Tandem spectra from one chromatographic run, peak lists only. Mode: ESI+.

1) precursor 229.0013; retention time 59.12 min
M/Z  int
55.048  0.177
56.935  0.193
69.997  0.281
82.980  0.179
89.041  0.239
95.114  0.140
100.061  1.000
100.998  0.909
108.050  0.237
109.051  0.238
115.089  0.229
122.001  0.158
135.143  0.141
177.061  0.223
184.091  0.416
194.973  0.264
202.074  0.522
212.065  0.500

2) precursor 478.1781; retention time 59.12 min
M/Z  int
73.009  0.249
148.968  0.581
151.060  0.316
167.023  0.395
221.100  0.446
223.131  0.480
225.002  0.630
226.041  0.268
227.054  0.709
239.058  0.832
240.060  0.566
241.033  0.542
296.170  0.243
297.051  0.723
299.073  0.332
300.195  0.238
301.030  0.817
371.061  1.000

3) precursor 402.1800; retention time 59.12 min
M/Z  int
99.034  1.000
100.132  0.354
128.962  0.208
149.004  0.222
149.971  0.136
167.086  0.192
171.192  0.387
221.072  0.185
222.049  0.452
225.085  0.649
226.052  0.917
227.001  0.149
227.887  0.140
239.001  0.434
240.044  0.394
295.078  0.275
296.009  0.606
300.080  0.262

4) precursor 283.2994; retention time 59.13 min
M/Z  int
54.921  0.110
88.044  0.377
142.002  1.000

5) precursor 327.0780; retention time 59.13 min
M/Z  int
56.985  0.047
72.979  0.063
83.101  0.042
91.012  0.065
98.910  0.160
107.132  0.033
132.891  0.026
149.125  0.031
154.189  0.032
185.960  0.039
221.068  0.600
225.120  0.409
226.951  0.039
233.033  0.036
234.109  0.050
239.062  1.000
247.071  0.027
285.971  0.032

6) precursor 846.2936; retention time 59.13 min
M/Z  int
82.888  0.335
91.095  0.322
118.875  0.184
125.077  0.241
166.941  0.245
220.829  0.300
225.016  0.813
226.916  0.225
239.004  1.000
369.343  0.239
496.233  0.229
599.675  0.285
605.120  0.247
623.607  0.257
632.099  0.258
725.191  0.233
763.093  0.249
776.083  0.184

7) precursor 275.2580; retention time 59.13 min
M/Z  int
44.914  0.802
57.038  0.800
69.033  0.437
70.948  0.694
81.097  0.476
95.069  1.000
105.128  0.584
109.137  0.447
121.026  0.422
148.909  0.761
151.050  0.391
160.869  0.373
171.942  0.468
203.158  0.413
217.109  0.425
229.282  0.467
239.004  0.514
257.119  0.828

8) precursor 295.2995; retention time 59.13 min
M/Z  int
56.947  0.024
72.989  0.225
91.058  0.263
225.063  1.000
227.000  0.156
229.021  0.020

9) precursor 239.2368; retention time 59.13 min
M/Z  int
56.942  0.160
58.954  0.139
70.979  0.102
73.059  0.442
89.077  0.336
91.056  0.734
95.046  0.139
105.019  0.348
109.144  0.113
110.963  0.100
121.067  0.070
123.039  0.119
133.091  0.164
137.078  0.075
162.945  0.068
179.022  0.103
183.102  0.067
221.045  1.000

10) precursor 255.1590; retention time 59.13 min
M/Z  int
56.915  1.000
69.021  0.948
70.946  0.334
83.087  0.704
85.085  0.242
93.095  0.246
95.116  0.438
96.979  0.364
109.033  0.345
111.106  0.282
122.958  0.361
125.032  0.263
142.004  0.559
171.096  0.277
181.073  0.301
199.194  0.359
227.013  0.238
236.951  0.240

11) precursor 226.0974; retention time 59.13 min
M/Z  int
55.039  1.000
72.967  0.186
83.029  0.514
85.010  0.024
208.956  0.020

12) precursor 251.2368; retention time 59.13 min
M/Z  int
56.903  0.129
58.913  1.000
95.026  0.100
98.953  0.180
104.995  0.039
109.131  0.036
117.072  0.048
120.052  0.093
135.100  0.028
148.948  0.268
152.995  0.081
163.023  0.032
174.972  0.043
190.989  0.034
194.996  0.038
215.120  0.046
227.933  0.029
233.026  0.106

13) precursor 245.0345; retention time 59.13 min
M/Z  int
55.004  0.338
55.998  0.143
56.908  0.147
82.975  0.335
84.018  0.298
86.040  0.171
99.054  0.412
133.015  0.166
139.974  0.118
144.983  0.582
160.982  0.669
162.972  1.000
170.987  0.118
204.108  0.677
216.909  0.315
218.976  0.181
221.959  0.759
227.085  0.147

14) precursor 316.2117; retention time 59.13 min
M/Z  int
54.946  1.000
56.910  0.940
71.092  0.477
81.096  0.760
90.918  0.411
91.997  0.362
98.977  0.319
102.041  0.515
121.127  0.475
139.070  0.920
140.162  0.584
149.084  0.675
203.110  0.442
204.186  0.656
216.117  0.531
227.005  0.447
260.002  0.468
299.056  0.304

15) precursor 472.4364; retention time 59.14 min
M/Z  int
73.943  0.566
115.055  0.448
123.115  0.336
133.072  0.541
163.915  0.358
230.967  1.000
244.810  0.365
266.894  0.394
280.907  0.497
326.219  0.379
343.979  0.365
350.778  0.953
383.081  0.814
391.265  0.342
399.424  0.576
412.862  0.617
418.991  0.355
454.445  0.354

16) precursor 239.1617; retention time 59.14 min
M/Z  int
56.959  0.093
73.005  0.133
89.056  0.085
90.984  0.179
92.096  0.096
102.862  0.097
106.030  0.088
110.054  0.168
116.920  0.105
119.051  0.094
130.024  0.072
134.113  0.080
138.056  0.081
158.088  0.237
193.954  0.127
222.081  1.000
222.938  0.088
223.267  0.077

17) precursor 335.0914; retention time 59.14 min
M/Z  int
81.106  0.058
94.892  0.059
97.092  0.064
120.938  0.334
137.105  0.152
148.906  1.000
177.147  0.069
190.903  0.059
199.009  0.091
205.111  0.072
215.187  0.069
225.110  0.077
229.129  0.062
240.925  0.219
246.833  0.078
299.021  0.071
306.762  0.071
317.306  0.121

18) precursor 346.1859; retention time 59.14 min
M/Z  int
99.069  1.000
102.049  0.308
107.954  0.554
114.048  0.170
128.122  0.185
148.969  0.145
198.899  0.163
204.923  0.406
218.146  0.168
222.013  0.362
223.094  0.800
240.953  0.185
252.141  0.219
257.009  0.164
258.057  0.247
261.983  0.158
269.263  0.185
304.128  0.205

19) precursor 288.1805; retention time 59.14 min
M/Z  int
56.030  0.290
57.023  1.000
71.058  0.319
84.982  0.432
99.120  0.935
106.959  0.394
113.152  0.369
131.057  0.286
140.972  0.261
148.875  0.459
163.036  0.351
184.814  0.403
189.156  0.429
210.080  0.355
217.054  0.299
252.062  0.434
253.897  0.333
269.973  0.344

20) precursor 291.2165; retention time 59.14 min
M/Z  int
57.048  0.121
58.973  0.184
71.086  0.047
96.992  0.042
101.099  1.000
101.962  0.044
109.058  0.075
121.094  0.073
123.056  0.180
147.121  0.079
149.079  0.076
162.974  0.060
165.087  0.043
181.054  0.057
190.993  0.038
215.130  0.042
236.972  0.041
275.141  0.106

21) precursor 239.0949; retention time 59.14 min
M/Z  int
54.972  0.782
56.936  1.000
69.031  0.962
70.989  0.352
81.060  0.621
83.070  0.866
95.094  0.514
110.989  0.549
114.109  0.538
121.138  0.435
123.068  0.521
125.014  0.430
141.036  0.381
168.972  0.295
185.163  0.508
195.126  0.288
212.942  0.337
223.009  0.876

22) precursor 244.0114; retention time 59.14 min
M/Z  int
54.927  0.764
57.905  0.035
73.027  0.268
83.108  1.000
84.914  0.119
102.986  0.033
111.941  0.093
121.071  0.028
129.885  0.054
131.935  0.063
141.993  0.032
157.941  0.075
159.963  0.375
169.875  0.028
216.005  0.222
225.898  0.045
226.218  0.027
234.050  0.028

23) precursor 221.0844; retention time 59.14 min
M/Z  int
72.982  0.280
73.960  0.041
75.030  0.121
81.072  0.039
82.998  0.036
89.036  0.040
91.019  0.200
93.073  0.128
109.052  0.035
121.073  0.046
123.061  0.043
136.986  0.031
149.029  1.000
162.962  0.032
177.159  0.053
181.029  0.040
205.124  0.068
208.901  0.128

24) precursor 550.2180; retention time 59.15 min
M/Z  int
166.983  0.450
221.040  0.457
222.045  0.768
223.060  0.564
224.118  0.521
225.002  0.591
226.169  0.311
226.976  0.460
239.186  1.000
240.126  0.901
241.106  0.787
242.161  0.537
296.076  0.435
297.055  0.407
298.074  0.253
301.111  0.320
302.075  0.278
372.099  0.378

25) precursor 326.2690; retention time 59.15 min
M/Z  int
57.028  0.401
58.920  1.000
71.014  0.436
71.928  0.127
84.977  0.321
88.080  0.407
89.066  0.249
95.038  0.128
111.018  0.101
121.075  0.408
147.056  0.102
174.978  0.186
178.928  0.080
182.978  0.296
266.166  0.223
270.161  0.075
281.029  0.156
291.221  0.092

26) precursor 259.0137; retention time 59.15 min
M/Z  int
71.024  0.241
80.950  0.219
95.023  0.209
99.102  0.623
100.993  0.542
107.006  0.288
111.111  0.318
113.929  0.221
129.086  0.442
147.104  0.196
158.923  0.904
182.992  0.192
189.095  0.215
212.864  0.323
213.931  0.292
214.988  1.000
217.069  0.483
241.012  0.185

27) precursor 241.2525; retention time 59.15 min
M/Z  int
55.002  0.557
56.986  0.993
68.971  1.000
71.037  0.508
83.008  0.755
85.046  0.642
97.030  0.474
100.032  0.445
105.021  0.678
109.047  0.732
111.072  0.451
121.123  0.372
123.124  0.297
143.101  0.370
185.127  0.471
198.977  0.461
213.159  0.534
222.929  0.847

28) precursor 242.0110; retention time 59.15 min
M/Z  int
56.972  0.363
80.879  0.140
86.072  0.772
88.090  0.463
95.073  0.184
114.016  0.204
123.132  0.137
125.955  0.376
142.083  0.265
157.963  0.837
159.823  0.670
175.885  0.385
196.033  0.215
208.811  0.118
213.884  0.160
216.085  1.000
224.157  0.222
233.759  0.201

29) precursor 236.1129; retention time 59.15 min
M/Z  int
55.960  0.058
57.018  0.577
58.002  0.189
58.944  0.135
77.023  0.182
95.018  0.536
104.006  0.165
104.973  0.061
133.105  0.061
140.915  0.574
145.013  0.040
171.080  0.061
179.096  0.242
180.148  0.723
193.979  0.039
218.024  0.096
219.008  1.000
220.003  0.049

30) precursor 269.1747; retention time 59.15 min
M/Z  int
54.931  0.312
57.017  0.055
68.999  0.040
70.962  0.027
82.942  0.036
85.025  0.021
95.048  0.020
99.107  1.000
111.095  0.026
121.123  0.021
125.055  0.021
137.097  0.023

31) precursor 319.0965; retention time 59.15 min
M/Z  int
57.036  0.070
75.062  0.091
89.058  0.052
98.989  1.000
112.979  0.139
119.147  0.064
121.001  0.540
129.002  0.091
149.062  0.095
159.105  0.066
165.019  0.074
175.013  0.087
203.026  0.157
224.918  0.184
244.042  0.052
245.212  0.060
246.834  0.061
300.977  0.087

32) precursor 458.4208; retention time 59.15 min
M/Z  int
85.059  0.186
88.061  0.376
100.114  0.304
127.108  1.000
142.153  0.188
199.983  0.188
203.061  0.375
209.059  0.216
216.083  0.217
268.146  0.191
284.101  0.169
311.156  0.183
369.243  0.216
387.336  0.224
390.117  0.477
391.009  0.152
403.668  0.432
441.217  0.306

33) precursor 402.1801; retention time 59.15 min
M/Z  int
70.992  0.813
85.074  0.298
149.029  0.619
166.975  0.222
222.104  0.389
222.982  0.194
224.018  0.188
225.000  0.257
225.975  0.245
227.097  1.000
228.044  0.394
240.074  0.287
241.067  0.748
297.169  0.313
298.023  0.457
298.862  0.215
299.961  0.322
359.280  0.239

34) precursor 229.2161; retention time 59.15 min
M/Z  int
54.916  0.064
69.000  0.127
72.990  0.022
82.994  0.040
88.001  0.044
95.068  0.037
100.058  1.000
108.070  0.190
109.100  0.025
114.975  0.082
123.112  0.025
141.925  0.022
150.992  0.041
201.017  0.020

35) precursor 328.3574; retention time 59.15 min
M/Z  int
56.915  0.109
70.987  0.090
72.938  0.081
91.090  0.085
94.999  0.043
125.015  0.038
153.994  0.061
157.076  0.048
171.211  0.046
221.069  0.843
225.026  0.287
226.124  0.045
227.101  0.041
232.969  0.083
233.946  0.086
239.160  1.000
250.826  0.037
310.148  0.109

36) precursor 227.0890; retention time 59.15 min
M/Z  int
54.988  1.000
56.930  0.030
69.046  0.023
73.047  0.181
80.992  0.022
83.087  0.530
84.901  0.020
209.047  0.048

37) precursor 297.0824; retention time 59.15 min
M/Z  int
54.895  0.366
70.095  0.160
71.051  0.196
74.011  0.093
82.969  0.100
91.000  0.217
91.991  0.079
99.081  0.473
124.030  0.086
212.104  0.102
221.146  0.102
225.167  0.111
226.144  0.426
227.008  0.698
227.986  1.000
243.275  0.078
281.970  0.270
284.020  0.323

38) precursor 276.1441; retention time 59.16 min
M/Z  int
56.932  0.056
83.070  0.057
86.056  0.081
95.065  0.065
99.006  1.000
105.109  0.060
135.130  0.059
147.025  0.142
180.948  0.062
201.960  0.094
203.988  0.611
217.109  0.156
219.971  0.059
222.206  0.340
230.172  0.069
247.977  0.055
253.092  0.079
258.956  0.058

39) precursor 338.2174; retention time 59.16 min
M/Z  int
58.919  0.125
100.986  1.000
108.889  0.086
111.070  0.152
151.974  0.084
171.080  0.154
205.104  0.134
221.070  0.086
234.165  0.081
247.008  0.103
256.116  0.304
257.064  0.079
258.796  0.079
274.105  0.082
278.181  0.099
292.297  0.103
303.205  0.101
319.309  0.115

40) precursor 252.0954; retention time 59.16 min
M/Z  int
56.901  0.456
58.928  1.000
59.969  0.339
95.104  0.158
99.023  0.244
100.974  0.222
120.048  0.117
140.014  0.086
149.007  0.187
149.901  0.124
165.083  0.098
175.909  0.082
177.993  0.078
193.056  0.150
196.124  0.297
224.069  0.164
233.972  0.076
235.235  0.634

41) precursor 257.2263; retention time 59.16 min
M/Z  int
54.944  0.375
57.026  0.810
68.994  0.465
71.083  0.573
83.052  0.428
95.128  0.549
99.004  0.382
108.086  1.000
111.095  0.290
121.069  0.354
122.118  0.421
135.998  0.465
142.136  0.683
147.193  0.305
155.048  0.470
159.045  0.479
183.077  0.615
211.079  0.322

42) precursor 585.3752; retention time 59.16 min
M/Z  int
64.914  0.315
101.075  0.284
101.930  0.479
185.955  0.298
201.063  0.369
221.207  0.325
283.180  0.647
285.193  0.604
324.830  1.000
385.268  0.578
418.661  0.342
427.213  0.780
431.273  0.371
445.367  0.489
487.722  0.637
512.879  0.633
555.632  0.423
567.374  0.315

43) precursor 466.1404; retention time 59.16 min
M/Z  int
120.947  0.430
163.204  0.320
179.012  0.603
277.085  0.319
328.964  0.338
330.070  0.376
334.927  0.303
345.051  0.311
345.996  0.336
349.801  0.313
361.044  1.000
361.945  0.866
362.294  0.510
362.890  0.624
368.295  0.360
393.194  0.386
401.016  0.317
433.002  0.778

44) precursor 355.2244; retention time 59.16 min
M/Z  int
56.964  0.026
72.893  0.650
86.985  0.022
91.011  0.613
94.994  0.021
101.094  0.021
113.038  0.031
268.882  0.184
284.954  1.000

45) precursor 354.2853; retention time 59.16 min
M/Z  int
56.926  0.513
58.902  1.000
87.952  0.470
99.136  0.550
101.024  0.408
102.944  0.533
141.970  0.282
202.192  0.205
221.067  0.176
228.981  0.187
285.870  0.183
290.147  0.182
294.198  0.173
301.078  0.368
326.021  0.391
326.324  0.240
336.396  0.217
336.805  0.175

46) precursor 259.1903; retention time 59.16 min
M/Z  int
54.923  0.280
56.995  0.066
88.019  0.043
94.925  0.051
98.959  0.079
111.018  0.071
112.976  1.000
113.979  0.086
128.923  0.034
149.875  0.057
157.958  0.054
159.991  0.066
164.876  0.049
176.150  0.041
198.073  0.078
231.889  0.040
233.930  0.047
242.236  0.042

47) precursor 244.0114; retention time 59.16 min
M/Z  int
54.934  0.253
68.971  0.598
83.037  0.206
83.993  0.087
96.983  0.099
111.034  0.074
111.981  0.079
115.110  1.000
140.853  0.081
147.029  0.109
159.890  0.113
160.806  0.091
161.970  0.602
163.943  0.104
189.999  0.079
205.084  0.127
218.030  0.294
223.124  0.108

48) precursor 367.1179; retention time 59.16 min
M/Z  int
56.990  0.091
82.948  0.043
84.866  0.167
137.033  0.043
144.911  0.050
197.039  0.041
201.918  0.036
206.917  0.034
208.179  0.041
225.980  0.469
226.943  0.038
243.956  1.000
254.145  0.041
264.989  0.047
293.104  0.099
301.216  0.040
313.022  0.081
339.142  0.039

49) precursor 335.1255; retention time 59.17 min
M/Z  int
88.943  0.558
91.014  0.368
97.012  0.355
121.044  0.596
148.994  1.000
155.077  0.512
157.029  0.388
164.090  0.509
185.131  0.711
203.853  0.397
239.822  0.444
241.958  0.698
267.922  0.486
283.185  0.412
290.692  0.344
294.129  0.736
308.869  0.855
314.141  0.605

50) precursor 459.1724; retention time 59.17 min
M/Z  int
73.002  0.378
91.023  0.417
149.027  0.583
150.012  0.703
167.018  0.643
168.051  0.341
221.089  0.552
222.122  0.668
225.020  1.000
226.024  0.844
226.910  0.131
239.022  0.887
240.012  0.727
295.966  0.150
298.988  0.689
300.099  0.674
314.025  0.468
369.918  0.293

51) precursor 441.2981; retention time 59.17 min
M/Z  int
54.966  0.025
99.025  1.000
315.130  0.031
352.085  0.390

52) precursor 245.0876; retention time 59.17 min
M/Z  int
54.910  0.231
84.018  0.140
99.096  0.284
114.048  0.136
133.113  0.118
140.137  0.155
144.968  0.502
158.994  0.144
160.959  0.426
162.932  1.000
171.016  0.121
189.062  0.091
204.077  0.362
215.024  0.140
216.946  0.437
218.956  0.147
222.027  0.741
227.127  0.081

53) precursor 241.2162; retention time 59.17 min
M/Z  int
54.951  0.656
56.973  0.986
70.968  0.454
73.069  0.407
83.041  0.469
93.070  0.466
95.074  0.562
97.035  0.939
104.982  0.510
109.069  0.897
113.987  0.319
139.029  0.334
141.031  0.312
156.862  0.415
159.142  0.334
170.982  0.317
185.006  1.000
213.077  0.580

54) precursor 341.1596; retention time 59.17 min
M/Z  int
54.923  0.101
56.924  0.352
69.063  0.082
71.093  0.117
73.023  0.989
73.962  0.389
91.114  1.000
92.071  0.291
96.883  0.086
99.094  0.778
100.111  0.492
224.116  0.072
261.168  0.103
268.220  0.103
307.271  0.062
324.827  0.079
325.956  0.326
326.300  0.175

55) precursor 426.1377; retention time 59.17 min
M/Z  int
99.076  0.146
101.105  0.249
124.101  0.053
158.984  0.060
218.749  0.119
228.970  1.000
230.866  0.104
268.191  0.084
270.952  0.661
288.979  0.081
326.065  0.059
331.230  0.068
331.839  0.137
332.351  0.125
349.125  0.371
391.356  0.055
408.201  0.059
415.369  0.078

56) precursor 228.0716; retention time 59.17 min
M/Z  int
54.940  1.000
55.965  0.561
56.970  0.139
59.936  0.361
72.995  0.244
74.067  0.085
83.036  0.708
84.029  0.481
86.952  0.073
95.086  0.134
104.933  0.130
108.051  0.055
110.934  0.057
168.136  0.060
169.011  0.062
186.136  0.062
200.069  0.298
210.090  0.183

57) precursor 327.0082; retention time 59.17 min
M/Z  int
56.963  0.035
71.021  0.048
73.032  0.064
85.029  0.036
90.977  0.051
95.039  0.049
98.912  0.307
154.030  0.062
221.043  0.641
224.876  0.130
225.230  0.088
227.101  0.051
232.915  0.086
234.087  0.058
239.046  1.000
264.080  0.037
273.876  0.034
293.249  0.050

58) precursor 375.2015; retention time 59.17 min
M/Z  int
57.014  0.126
73.069  0.371
86.088  0.277
91.036  0.366
91.920  0.156
95.048  0.155
98.995  1.000
102.082  0.147
177.076  0.165
220.943  0.128
285.007  0.210
288.860  0.218
298.197  0.211
305.228  0.231
329.288  0.250
330.802  0.152
356.915  0.182
357.374  0.222

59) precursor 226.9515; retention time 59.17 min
M/Z  int
54.939  1.000
57.023  0.022
73.012  0.176
83.073  0.486
85.047  0.021
95.042  0.022
107.050  0.033
120.919  0.022
209.052  0.056

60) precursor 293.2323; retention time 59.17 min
M/Z  int
58.958  0.242
69.024  0.047
95.029  0.110
97.010  0.041
101.032  1.000
109.127  0.062
123.116  0.092
134.969  0.042
149.026  0.286
169.071  0.045
201.995  0.061
203.973  0.039
208.906  0.055
217.201  0.038
222.090  0.038
236.998  0.046
257.263  0.045
275.084  0.124

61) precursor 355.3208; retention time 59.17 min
M/Z  int
56.933  0.037
66.913  0.026
72.939  0.633
84.972  0.052
91.072  0.739
93.070  0.024
94.934  0.066
98.999  0.026
112.943  0.027
127.011  0.040
221.204  0.022
266.973  0.040
269.015  0.116
269.329  0.022
285.023  1.000
286.968  0.024
337.156  0.039
339.073  0.026

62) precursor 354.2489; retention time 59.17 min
M/Z  int
57.025  0.183
58.990  0.344
70.928  0.089
72.960  0.153
83.022  0.115
83.994  0.089
85.113  0.100
86.008  0.074
87.099  1.000
89.006  0.074
98.981  0.097
100.109  0.072
103.054  0.374
230.869  0.200
308.232  0.131
309.130  0.084
326.093  0.129
337.102  0.076

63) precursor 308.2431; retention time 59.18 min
M/Z  int
56.993  0.268
58.931  0.572
87.034  0.099
88.971  0.146
99.002  0.121
101.063  1.000
114.963  0.210
116.988  0.107
121.057  0.275
172.988  0.093
177.092  0.109
220.218  0.109
224.088  0.118
249.068  0.189
273.299  0.272
289.940  0.363
290.259  0.252
290.966  0.109

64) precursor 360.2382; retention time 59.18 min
M/Z  int
54.949  0.129
55.955  0.043
69.007  0.070
72.985  0.088
91.082  0.064
98.936  1.000
100.021  0.458
101.067  0.363
105.115  0.134
115.072  0.175
122.960  0.050
142.011  0.090
163.045  0.470
226.253  0.058
259.893  0.082
269.115  0.046
271.085  0.118
316.161  0.046

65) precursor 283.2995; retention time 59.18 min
M/Z  int
55.024  0.162
55.912  0.043
56.967  0.029
89.048  0.235
142.119  0.982
143.095  1.000

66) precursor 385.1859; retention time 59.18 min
M/Z  int
72.960  0.216
99.069  0.253
149.029  0.283
162.928  0.136
166.934  0.324
218.952  0.382
221.041  0.248
222.112  0.345
225.052  1.000
226.108  0.900
227.021  0.150
227.781  0.200
239.177  0.432
240.037  0.305
244.931  0.473
262.797  0.197
295.965  0.152
299.937  0.200

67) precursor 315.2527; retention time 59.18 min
M/Z  int
54.917  0.427
56.968  0.425
68.999  0.117
82.000  0.147
90.967  0.872
91.961  0.562
93.017  0.169
111.092  0.173
121.149  0.452
139.116  1.000
148.977  0.706
150.149  0.180
151.131  0.191
185.033  0.232
203.150  0.755
225.042  0.178
226.170  0.456
227.068  0.176

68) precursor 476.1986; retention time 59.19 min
M/Z  int
149.018  0.708
167.056  0.434
222.092  1.000
223.032  0.545
226.003  0.657
227.001  0.890
228.149  0.589
239.061  0.678
240.100  0.403
241.033  0.585
242.012  0.405
297.143  0.517
298.082  0.740
300.033  0.634
301.097  0.401
301.891  0.561
371.867  0.516
372.177  0.507

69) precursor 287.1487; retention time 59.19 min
M/Z  int
54.967  0.139
56.940  0.221
62.885  0.142
99.036  1.000
105.133  0.105
111.074  0.596
120.940  0.108
124.943  0.180
142.963  0.123
160.978  0.168
161.948  0.190
189.158  0.106
203.149  0.110
217.116  0.130
218.020  0.188
224.745  0.095
227.029  0.116
269.037  0.275

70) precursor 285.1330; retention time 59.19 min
M/Z  int
54.954  0.316
56.979  0.598
67.026  0.205
69.083  0.288
85.059  0.197
88.068  0.298
99.024  0.836
125.014  0.304
142.077  0.375
143.078  0.448
144.041  0.408
159.977  1.000
160.815  0.235
215.893  0.349
216.248  0.260
243.128  0.230
243.889  0.224
268.881  0.961

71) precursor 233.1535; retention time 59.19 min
M/Z  int
54.960  0.345
57.015  0.979
58.972  0.785
92.991  0.286
95.081  1.000
104.965  0.401
119.036  0.439
134.953  0.317
144.994  0.495
159.171  0.474
162.928  0.298
172.993  0.285
174.961  0.394
187.099  0.690
191.157  0.438
203.147  0.286
214.925  0.608
216.817  0.322

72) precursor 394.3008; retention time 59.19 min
M/Z  int
110.996  0.330
113.091  0.436
120.148  0.344
120.900  0.235
149.013  0.356
160.014  0.204
200.977  0.261
224.933  0.357
233.225  0.292
246.773  0.225
253.082  0.393
262.948  0.412
271.189  0.239
274.160  0.220
294.316  0.392
334.027  0.209
365.279  0.241
376.171  1.000

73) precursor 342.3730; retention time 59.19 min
M/Z  int
54.987  0.234
56.972  0.732
69.037  0.130
71.071  0.437
73.058  0.506
85.078  0.234
86.031  0.136
90.954  0.178
97.116  0.175
99.000  1.000
99.964  0.349
109.911  0.120
137.026  0.202
141.982  0.122
201.182  0.121
307.158  0.228
325.140  0.238
325.927  0.286

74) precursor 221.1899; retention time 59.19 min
M/Z  int
56.977  0.027
72.982  0.944
74.998  0.037
91.039  1.000
95.037  0.077
104.977  0.054
121.028  0.021
137.027  0.038
142.986  0.028
161.125  0.033
165.054  0.023
179.039  0.024
202.972  0.024
207.022  0.050

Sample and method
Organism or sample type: Homo sapiens
MS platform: Orbitrap Eclipse
Sample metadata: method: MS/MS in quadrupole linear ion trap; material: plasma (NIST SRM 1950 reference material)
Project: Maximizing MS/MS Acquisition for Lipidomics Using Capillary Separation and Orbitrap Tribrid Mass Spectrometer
